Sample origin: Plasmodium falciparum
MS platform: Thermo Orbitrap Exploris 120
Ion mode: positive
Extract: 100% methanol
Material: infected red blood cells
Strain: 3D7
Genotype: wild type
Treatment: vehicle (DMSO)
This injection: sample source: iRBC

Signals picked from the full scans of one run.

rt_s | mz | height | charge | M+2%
1109 | 235.913 | 2.1e7 | 1 | 21
1109 | 734.570 | 2.4e6 | 1 | 12
1109 | 90.091 | 2.4e6 | - | -
1111 | 788.617 | 9.9e6 | 1 | -
1111 | 813.685 | 6.7e6 | - | -
1111 | 762.602 | 2.5e6 | 1 | 13
1116 | 146.980 | 3.5e6 | - | -
1117 | 212.095 | 1.8e7 | - | -
1117 | 75.502 | 3.0e6 | - | -
1119 | 81.045 | 2.5e6 | - | -
1121 | 814.688 | 3.4e6 | - | -
1123 | 146.980 | 2.5e6 | - | -
1134 | 212.095 | 1.7e7 | - | -
1134 | 81.045 | 2.6e6 | - | -
1138 | 144.982 | 4.5e6 | - | -
1140 | 212.095 | 1.7e7 | - | -
1144 | 81.045 | 2.9e6 | - | -
1147 | 81.045 | 2.8e6 | - | -
1149 | 75.502 | 3.1e6 | - | -
1154 | 144.982 | 3.6e6 | - | -
1162 | 75.502 | 3.2e6 | - | -
1168 | 75.502 | 3.2e6 | - | -
1173 | 81.045 | 3.2e6 | - | -
1184 | 144.982 | 2.7e6 | - | -
1194 | 144.982 | 3.3e6 | - | -
1195 | 75.502 | 3.4e6 | - | -
1211 | 81.045 | 3.3e6 | - | -
1213 | 75.502 | 3.3e6 | - | -
1217 | 81.045 | 3.6e6 | - | -
1224 | 75.502 | 3.4e6 | - | -
1225 | 81.045 | 3.3e6 | - | -
1239 | 81.045 | 3.5e6 | - | -
1242 | 75.502 | 3.3e6 | - | -
1249 | 162.149 | 2.6e6 | - | -
1258 | 75.502 | 3.2e6 | - | -
